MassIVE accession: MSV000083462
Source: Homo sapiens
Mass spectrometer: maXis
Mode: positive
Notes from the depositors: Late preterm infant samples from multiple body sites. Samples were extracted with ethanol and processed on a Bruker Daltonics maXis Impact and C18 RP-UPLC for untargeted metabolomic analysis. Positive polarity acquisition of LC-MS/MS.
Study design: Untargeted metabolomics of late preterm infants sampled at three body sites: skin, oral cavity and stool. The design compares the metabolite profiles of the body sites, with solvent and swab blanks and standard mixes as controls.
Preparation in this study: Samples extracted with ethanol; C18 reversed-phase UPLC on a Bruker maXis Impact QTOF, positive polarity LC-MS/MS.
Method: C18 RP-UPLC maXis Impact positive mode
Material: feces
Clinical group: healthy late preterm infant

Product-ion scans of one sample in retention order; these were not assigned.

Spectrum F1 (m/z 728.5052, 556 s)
728.504, 100.0
725.839, 4.6
184.074, 4.1
337.107, 4.0
505.339, 4.0
725.504, 3.8
726.174, 3.4
447.296, 3.3
389.250, 3.0
117.091, 2.9
563.376, 2.7
175.134, 2.6
679.463, 2.5
621.421, 1.9
157.104, 1.6
186.125, 1.5
233.174, 1.5
726.503, 1.4

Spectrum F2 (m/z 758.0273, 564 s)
758.027, 100.0
184.074, 96.1
563.378, 4.4
756.519, 4.2
185.076, 4.1
447.293, 3.9
389.253, 3.4
505.341, 3.3
175.134, 3.1
621.421, 2.6
157.104, 2.6
117.091, 2.6
186.125, 2.3

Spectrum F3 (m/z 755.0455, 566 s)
184.073, 100.0
505.337, 32.4
389.255, 29.2
117.092, 28.5
175.134, 24.2
563.380, 23.7
447.296, 23.2
621.422, 21.0
679.463, 19.5
737.510, 18.4
186.125, 18.0
233.176, 17.9
331.213, 13.0
157.103, 11.1
157.122, 10.9
506.341, 8.4
448.303, 8.2
313.204, 8.2

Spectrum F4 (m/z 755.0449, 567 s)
184.074, 100.0
117.092, 25.4
563.382, 20.7
389.253, 18.5
621.423, 18.3
505.334, 18.1
447.294, 17.1
679.470, 15.3
175.133, 14.5
233.174, 13.1
157.105, 11.4
186.124, 10.7
331.211, 10.7
157.122, 9.1
737.509, 9.0
99.081, 8.3
115.077, 7.1
506.342, 7.1

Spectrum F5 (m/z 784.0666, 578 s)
184.074, 100.0
447.294, 66.3
175.134, 65.1
117.092, 55.7
505.339, 54.0
563.379, 52.9
186.124, 50.0
621.418, 46.0
679.468, 44.8
389.254, 44.6
233.175, 42.8
737.504, 28.6
157.122, 25.8
157.105, 25.3
99.081, 21.9
331.211, 21.7
313.200, 17.3
506.341, 17.0

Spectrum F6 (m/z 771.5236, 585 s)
771.521, 100.0
389.251, 10.8
175.135, 10.1
115.078, 8.4
563.380, 6.7
679.458, 6.6
117.091, 5.8
621.420, 5.6
505.341, 5.1
157.122, 5.0
737.499, 4.5
186.125, 4.3
184.071, 4.2
561.359, 4.0
506.336, 3.9
337.101, 3.9
447.299, 3.9
445.280, 3.7

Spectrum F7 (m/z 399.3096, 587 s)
399.311, 100.0
115.965, 10.1
133.974, 8.3
397.295, 4.8

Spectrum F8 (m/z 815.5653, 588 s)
815.565, 100.0
447.295, 4.6
621.424, 4.0
389.254, 3.8
117.092, 3.7
505.340, 3.7
186.124, 3.5
563.375, 3.5
679.464, 3.2
157.104, 2.4
337.108, 2.3
564.379, 2.1
737.512, 2.1
175.133, 2.0
157.123, 2.0
680.465, 2.0
244.168, 1.7
313.196, 1.7

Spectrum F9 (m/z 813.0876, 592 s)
389.254, 100.0
447.295, 98.1
679.462, 96.2
621.420, 82.6
563.379, 80.7
117.091, 78.8
505.339, 74.5
175.134, 68.5
186.125, 60.4
157.122, 58.1
184.073, 57.1
115.076, 46.2
233.175, 45.6
795.547, 45.1
737.506, 40.9
564.375, 37.1
506.341, 37.0
99.081, 36.3

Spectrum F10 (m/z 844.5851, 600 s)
844.587, 100.0
679.469, 6.0
563.382, 5.6
447.294, 4.7
117.091, 4.5
505.335, 3.9
233.176, 3.9
737.512, 3.5
186.125, 3.5
621.416, 3.4
337.111, 3.2
175.132, 3.1
564.382, 3.0
157.107, 2.8
389.258, 2.8
795.546, 2.2
99.083, 2.0
622.430, 1.8

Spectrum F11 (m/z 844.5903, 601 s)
844.586, 100.0
563.379, 5.6
621.422, 4.9
389.252, 4.3
679.464, 4.3
117.091, 4.2
447.290, 4.1
737.503, 3.9
505.336, 3.4
186.124, 3.2
795.548, 2.3
175.134, 2.3
157.103, 2.0
506.342, 2.0
157.124, 1.9
233.175, 1.9
622.424, 1.8
331.209, 1.7

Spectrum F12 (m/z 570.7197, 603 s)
570.723, 100.0
174.074, 16.4
203.093, 9.8
175.069, 8.6
249.063, 8.6
117.093, 7.6
365.142, 7.3
204.091, 6.7
261.116, 5.7
563.381, 5.5
251.057, 5.4
261.139, 5.2
307.104, 5.2
367.143, 4.8
505.337, 4.3
247.044, 4.2
337.107, 3.6
389.249, 3.6

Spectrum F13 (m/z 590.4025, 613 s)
590.403, 100.0
505.337, 5.3
563.382, 4.7
389.246, 4.1
174.072, 3.9
423.186, 3.2
438.284, 3.2
232.112, 3.1
249.060, 3.1
365.149, 3.1
409.266, 3.1
447.294, 3.0
117.090, 2.9
247.244, 2.9
525.861, 2.9
539.275, 2.6
177.124, 2.4
496.336, 2.3

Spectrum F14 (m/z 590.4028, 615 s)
590.404, 100.0
447.296, 6.0
203.095, 5.8
249.061, 4.5
505.334, 4.4
563.381, 4.4
232.114, 4.2
204.091, 3.8
174.073, 3.7
117.091, 2.8
389.251, 2.6
233.111, 2.4
155.079, 2.4
365.146, 2.4
247.047, 2.3
409.270, 2.3
262.136, 2.2
331.207, 2.1

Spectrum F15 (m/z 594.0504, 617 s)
590.741, 100.0
591.072, 43.7
590.404, 39.7
591.411, 17.8
249.061, 12.5
174.072, 9.8
209.034, 9.0
423.189, 8.6
347.136, 7.4
203.098, 7.4
247.242, 6.8
389.251, 6.6
505.333, 6.2
481.229, 6.1
232.114, 6.0
247.045, 5.7
564.378, 5.6
155.079, 5.5

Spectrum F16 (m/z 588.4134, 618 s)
558.018, 100.0
261.131, 67.1
174.072, 54.8
389.255, 52.3
586.048, 52.3
203.091, 49.5
438.293, 49.5
232.115, 47.0
475.991, 38.5
505.335, 37.8
249.058, 37.1
307.111, 36.0
447.294, 36.0
204.090, 34.3
175.075, 30.7
409.272, 29.3
233.181, 29.0

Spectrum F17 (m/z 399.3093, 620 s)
399.309, 100.0
396.424, 11.9
133.974, 9.3
116.974, 8.2
115.965, 7.8
117.961, 6.2
397.423, 5.0
137.968, 4.4

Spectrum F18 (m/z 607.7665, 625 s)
268.300, 100.0
447.293, 76.2
505.338, 52.7
563.378, 50.4
389.243, 45.3
590.629, 39.8
313.197, 38.3
307.111, 37.5
340.358, 36.3
365.149, 33.6
496.335, 33.2
605.406, 33.2
175.136, 32.8
438.290, 32.0
174.074, 31.6
438.801, 30.9
448.306, 30.9
554.375, 30.5

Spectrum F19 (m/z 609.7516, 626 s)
609.750, 100.0
268.298, 6.4
447.294, 6.4
389.253, 6.3
438.289, 4.8
175.132, 4.6
563.379, 4.3
505.335, 4.2
247.048, 4.0
174.073, 3.7
203.093, 3.7
380.251, 3.7
409.267, 3.5
232.114, 3.5
117.092, 3.2
437.279, 2.9
340.360, 2.8
155.081, 2.6

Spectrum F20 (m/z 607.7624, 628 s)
203.093, 100.0
389.249, 69.7
505.340, 59.3
447.294, 56.5
174.073, 55.8
232.115, 53.8
563.377, 44.9
268.304, 38.1
409.267, 34.6
175.133, 32.2
117.092, 31.6
247.048, 30.9
539.271, 30.1
525.354, 28.1
351.234, 26.2
467.308, 25.7
186.121, 24.2
204.090, 23.3

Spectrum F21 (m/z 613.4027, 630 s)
610.085, 100.0
610.420, 66.8
609.749, 49.0
610.755, 24.5
611.095, 10.1
447.289, 8.8
505.339, 8.0
307.103, 7.7
609.424, 7.4
174.071, 7.3
232.110, 6.7
247.045, 6.4
249.066, 6.4
203.091, 6.1
610.349, 5.7
365.147, 5.3
209.034, 4.8
481.241, 4.7

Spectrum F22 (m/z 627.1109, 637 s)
624.036, 100.0
625.037, 12.0
623.032, 9.9
542.014, 6.8
560.023, 4.0
477.996, 3.6
447.297, 3.2
389.253, 2.9
479.993, 2.8
457.996, 2.7
563.377, 2.2
175.133, 2.1
541.007, 2.0

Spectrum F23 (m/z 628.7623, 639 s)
628.763, 100.0
505.336, 9.3
389.251, 9.1
447.289, 8.3
621.424, 6.1
174.071, 5.4
438.290, 4.9
438.794, 4.8
380.249, 4.6
232.115, 4.4
249.063, 4.4
496.331, 3.8
563.376, 3.8
409.268, 3.7
203.093, 3.5
117.094, 3.3
506.345, 3.1
233.113, 3.0

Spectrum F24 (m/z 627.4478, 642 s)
624.036, 100.0
625.036, 15.9
505.335, 11.8
621.422, 9.5
542.011, 9.1
563.384, 9.0
389.251, 8.6
438.290, 8.4
447.292, 8.1
232.112, 7.6
157.105, 7.2
155.080, 6.7
174.073, 6.4
409.268, 6.3
467.312, 6.2
380.246, 5.6
175.132, 5.3
496.336, 5.0

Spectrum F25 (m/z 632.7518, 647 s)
629.432, 100.0
629.767, 57.0
629.095, 47.2
630.105, 20.5
174.072, 16.0
209.035, 15.1
266.287, 13.3
630.438, 11.2
621.424, 9.7
249.062, 9.4
247.042, 7.8
117.091, 7.4
481.231, 7.2
175.132, 6.9
204.093, 6.6
203.093, 6.1
563.373, 5.9
307.100, 5.6

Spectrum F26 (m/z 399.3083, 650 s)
399.310, 100.0
115.965, 11.9
117.961, 7.5
133.975, 6.2
116.975, 5.6
163.075, 4.8
396.424, 3.7

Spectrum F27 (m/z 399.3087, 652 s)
399.309, 100.0
115.964, 14.4
116.972, 8.6
105.036, 6.6
133.973, 6.6
163.077, 5.5

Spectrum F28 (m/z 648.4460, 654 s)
648.447, 100.0
337.104, 35.7
447.287, 10.3
505.336, 9.2
117.092, 7.5
409.264, 7.3
563.375, 6.8
389.250, 4.9
338.109, 4.9
438.289, 4.5
621.424, 4.2
380.247, 4.2
467.316, 4.2
313.198, 4.1
496.334, 4.1
115.077, 3.7
331.208, 3.6
380.749, 3.1

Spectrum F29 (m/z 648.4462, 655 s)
648.445, 100.0
337.105, 34.2
621.421, 7.0
447.292, 6.9
505.335, 6.7
563.376, 6.5
174.071, 6.2
389.248, 6.1
117.091, 5.3
438.289, 5.3
467.310, 5.1
338.111, 4.1
371.245, 3.8
409.271, 3.6
249.061, 3.5
331.210, 3.5
232.114, 3.4
175.132, 3.3

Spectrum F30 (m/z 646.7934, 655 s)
337.104, 100.0
447.292, 79.1
563.380, 63.9
389.251, 52.9
621.417, 45.6
117.091, 40.4
438.288, 39.9
380.247, 37.0
409.269, 32.0
438.791, 30.7
496.332, 30.6
232.117, 30.4
525.351, 29.8
157.106, 29.2
467.317, 29.0
505.336, 26.4
175.131, 26.2
554.373, 24.3

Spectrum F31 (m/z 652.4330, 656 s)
337.106, 100.0
649.113, 64.6
648.780, 36.7
649.448, 24.3
338.109, 21.4
621.425, 13.1
203.093, 12.8
261.133, 12.4
174.073, 10.5
447.294, 9.8
209.028, 8.2
247.047, 7.9
648.452, 7.3
389.249, 7.0
207.018, 6.7
563.380, 6.7
232.115, 6.6
175.069, 5.9

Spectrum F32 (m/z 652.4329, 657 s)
337.105, 100.0
648.779, 62.7
649.112, 61.2
649.446, 41.9
338.110, 14.6
621.420, 13.6
649.786, 10.9
174.072, 10.3
249.062, 10.2
648.443, 9.1
203.096, 8.5
261.137, 8.0
447.292, 8.0
423.188, 7.2
505.334, 6.3
563.388, 6.2
365.152, 5.7
389.250, 5.6

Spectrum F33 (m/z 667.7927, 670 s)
667.792, 100.0
409.267, 10.7
447.294, 8.4
563.376, 7.2
505.338, 7.0
621.414, 6.9
438.289, 6.0
467.311, 5.7
496.329, 5.6
389.254, 5.5
117.091, 4.8
380.248, 4.3
232.114, 4.1
351.227, 4.0
564.381, 3.9
496.842, 3.9
186.123, 3.5
233.176, 3.5

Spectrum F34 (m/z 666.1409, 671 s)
447.292, 100.0
409.268, 71.8
621.424, 68.6
505.337, 63.2
117.092, 62.5
563.379, 60.4
389.250, 59.9
371.244, 52.3
438.284, 52.3
380.247, 50.8
175.131, 44.4
233.175, 39.6
467.809, 36.3
525.352, 34.8
467.306, 32.1
438.788, 30.4
496.331, 29.6
115.078, 28.9

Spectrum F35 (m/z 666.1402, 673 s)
447.292, 100.0
621.418, 82.4
117.091, 80.3
505.338, 73.3
389.250, 71.9
409.265, 68.9
563.380, 64.6
467.310, 60.4
438.287, 56.8
380.248, 50.4
496.333, 49.5
175.132, 45.3
351.228, 45.1
525.355, 42.3
203.094, 35.9
157.120, 30.7
438.791, 30.1
429.282, 29.6

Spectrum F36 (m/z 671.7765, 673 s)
668.127, 100.0
668.462, 89.8
668.797, 42.8
667.791, 15.9
232.111, 13.5
174.071, 13.0
505.335, 13.0
669.132, 12.5
597.319, 11.7
563.374, 10.8
621.422, 9.2
365.147, 9.0
203.091, 8.8
367.149, 8.7
669.463, 8.4
249.063, 8.1
261.137, 7.8
481.226, 7.4

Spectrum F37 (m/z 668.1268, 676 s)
668.126, 100.0
438.288, 11.6
621.418, 11.3
467.310, 10.8
409.267, 10.5
389.251, 10.3
447.291, 9.8
371.245, 7.3
496.330, 7.2
505.337, 7.1
563.377, 7.1
186.125, 6.2
380.248, 5.9
117.091, 5.9
467.809, 5.0
496.833, 4.9
175.134, 3.9
525.355, 3.9

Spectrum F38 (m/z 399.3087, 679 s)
399.309, 100.0
115.963, 11.5
352.681, 9.0
353.179, 7.4
264.097, 5.9
147.115, 5.8
397.321, 5.7
337.992, 4.2

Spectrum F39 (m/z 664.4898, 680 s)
409.269, 100.0
621.419, 96.1
389.252, 82.7
495.267, 82.4
447.293, 80.7
563.380, 80.0
505.333, 68.1
438.286, 66.4
351.227, 65.1
117.090, 56.0
380.248, 50.3
551.320, 46.2
409.769, 45.8
467.308, 41.7
506.339, 40.6
467.810, 37.5
175.135, 36.9
438.800, 36.5

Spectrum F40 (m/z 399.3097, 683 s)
399.307, 100.0
115.963, 11.6
133.975, 7.9
116.971, 5.1
352.681, 4.2
118.963, 3.5

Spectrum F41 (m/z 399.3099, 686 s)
399.307, 100.0
115.963, 10.7
117.960, 8.1
133.975, 7.4
116.972, 6.9
118.968, 6.7
135.971, 4.4
379.314, 3.9

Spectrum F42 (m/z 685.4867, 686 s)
505.336, 100.0
563.377, 98.3
371.241, 92.1
447.296, 77.9
438.289, 75.8
679.461, 75.4
467.315, 72.9
389.248, 70.8
175.133, 70.0
621.421, 70.0
117.091, 56.7
409.270, 49.2
115.075, 47.9
622.431, 45.0
331.207, 43.8
554.380, 42.1
680.471, 42.1
351.226, 40.4

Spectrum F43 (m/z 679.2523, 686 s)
365.137, 100.0
337.105, 43.8
366.139, 26.5
338.113, 7.0
389.250, 6.9
467.312, 6.9
380.248, 6.3
438.789, 6.1
505.337, 5.2
447.298, 4.2
331.199, 4.0
496.333, 3.9
157.101, 3.9
409.771, 3.5
367.144, 3.5
115.080, 3.4
313.200, 3.4
351.226, 3.3

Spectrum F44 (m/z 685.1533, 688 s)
438.284, 100.0
447.294, 95.6
563.376, 79.2
621.423, 75.6
467.309, 74.6
679.459, 69.3
525.853, 67.3
505.337, 62.8
409.264, 55.9
342.224, 55.3
389.256, 53.8
467.809, 52.0
99.079, 50.9
525.353, 50.6
380.248, 46.2
351.227, 45.7
157.121, 45.5
380.748, 45.5

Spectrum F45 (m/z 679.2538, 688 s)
365.137, 100.0
337.105, 38.1
366.140, 19.4
338.110, 12.6
117.093, 11.1
447.293, 10.1
467.309, 9.1
389.257, 8.3
438.292, 7.7
438.790, 7.6
563.382, 7.6
505.339, 6.8
175.133, 6.5
467.812, 6.5
409.267, 5.9
351.224, 5.5
496.332, 5.3
380.244, 4.6

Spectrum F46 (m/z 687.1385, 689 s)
687.138, 100.0
679.466, 9.9
438.285, 9.5
409.269, 8.2
447.289, 7.7
380.246, 7.4
467.309, 7.1
389.253, 6.9
563.379, 6.6
505.332, 6.5
621.417, 6.3
117.091, 5.2
680.468, 5.0
438.790, 4.5
496.332, 4.1
525.350, 3.9
371.240, 3.7
554.379, 3.6

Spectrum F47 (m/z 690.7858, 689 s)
687.140, 100.0
687.473, 93.0
687.808, 66.8
688.141, 17.6
688.474, 8.2
686.805, 8.1
688.809, 6.1
232.113, 5.1
249.066, 4.4
247.050, 3.8
203.095, 3.7
423.188, 3.7
679.466, 3.6
680.465, 3.5
447.285, 3.4
209.031, 3.2
307.100, 3.2
687.393, 3.0

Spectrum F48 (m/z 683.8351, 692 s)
389.251, 100.0
505.337, 98.7
621.416, 98.3
438.289, 89.0
467.310, 88.0
447.292, 85.4
409.271, 83.4
117.091, 82.1
679.461, 77.7
563.382, 64.8
525.358, 64.5
365.138, 63.2
380.249, 53.2
680.464, 53.0
366.135, 48.2
175.132, 47.1
554.373, 46.6
409.771, 42.2

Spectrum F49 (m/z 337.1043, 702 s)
337.104, 100.0
335.184, 17.2
130.998, 5.3

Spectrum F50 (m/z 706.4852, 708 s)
706.488, 100.0
365.135, 46.1
366.141, 10.3
438.289, 9.8
447.296, 8.8
679.462, 8.6
389.251, 7.1
467.309, 6.8
117.093, 5.9
409.268, 5.2
621.411, 4.9
563.381, 4.9
554.370, 4.6
525.356, 4.6
438.798, 4.1
505.338, 4.0
525.862, 3.5
351.220, 3.4

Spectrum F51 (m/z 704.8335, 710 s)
365.136, 100.0
505.338, 23.1
117.092, 22.4
447.296, 22.4
389.248, 21.8
467.310, 21.2
409.267, 19.3
380.245, 19.1
621.420, 18.9
438.289, 17.3
366.141, 17.0
496.331, 16.5
679.464, 16.3
175.133, 16.1
563.372, 16.1
525.355, 13.2
313.199, 13.0
186.124, 13.0

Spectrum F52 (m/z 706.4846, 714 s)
706.488, 100.0
365.135, 24.0
467.311, 7.2
366.141, 5.9
679.463, 5.7
496.333, 5.6
438.289, 4.7
409.267, 4.6
389.250, 4.5
380.249, 4.3
505.332, 4.3
447.294, 4.3
525.346, 4.2
409.768, 4.1
621.416, 4.1
117.092, 3.5
438.790, 3.5
563.374, 3.2

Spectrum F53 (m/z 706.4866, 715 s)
706.487, 100.0
365.134, 23.7
438.289, 9.2
467.309, 7.8
366.138, 5.5
389.251, 5.4
563.376, 5.4
496.331, 5.1
409.266, 5.0
447.293, 5.0
679.463, 4.7
554.374, 4.5
117.090, 4.4
621.420, 3.9
380.248, 3.6
680.462, 3.0
186.124, 3.0
351.225, 3.0

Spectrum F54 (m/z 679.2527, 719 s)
365.136, 100.0
337.103, 69.8
366.136, 27.6
338.108, 10.8
365.074, 6.3
339.191, 3.2
367.138, 3.1
339.112, 3.0
337.042, 2.7
243.096, 2.6

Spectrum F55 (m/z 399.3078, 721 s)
399.309, 100.0
115.962, 10.2
133.974, 4.1
397.290, 3.8
117.959, 3.7

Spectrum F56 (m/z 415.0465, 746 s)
149.059, 100.0
105.034, 33.1
283.025, 27.2
238.998, 13.7
150.985, 12.7
150.063, 12.1
265.017, 11.1
212.984, 11.0
195.011, 9.1
230.995, 7.6
168.995, 6.1
194.974, 4.1
343.023, 3.6
257.015, 3.6
220.989, 3.2
106.040, 3.1
200.990, 2.9
415.046, 2.7

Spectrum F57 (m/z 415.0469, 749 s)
149.059, 100.0
105.034, 31.7
283.027, 18.2
238.999, 17.9
212.982, 12.9
150.984, 11.7
195.011, 11.6
265.015, 9.7
150.062, 7.5
168.994, 5.1
220.989, 4.9
284.030, 4.9
106.036, 3.8
240.003, 3.5
257.006, 2.7
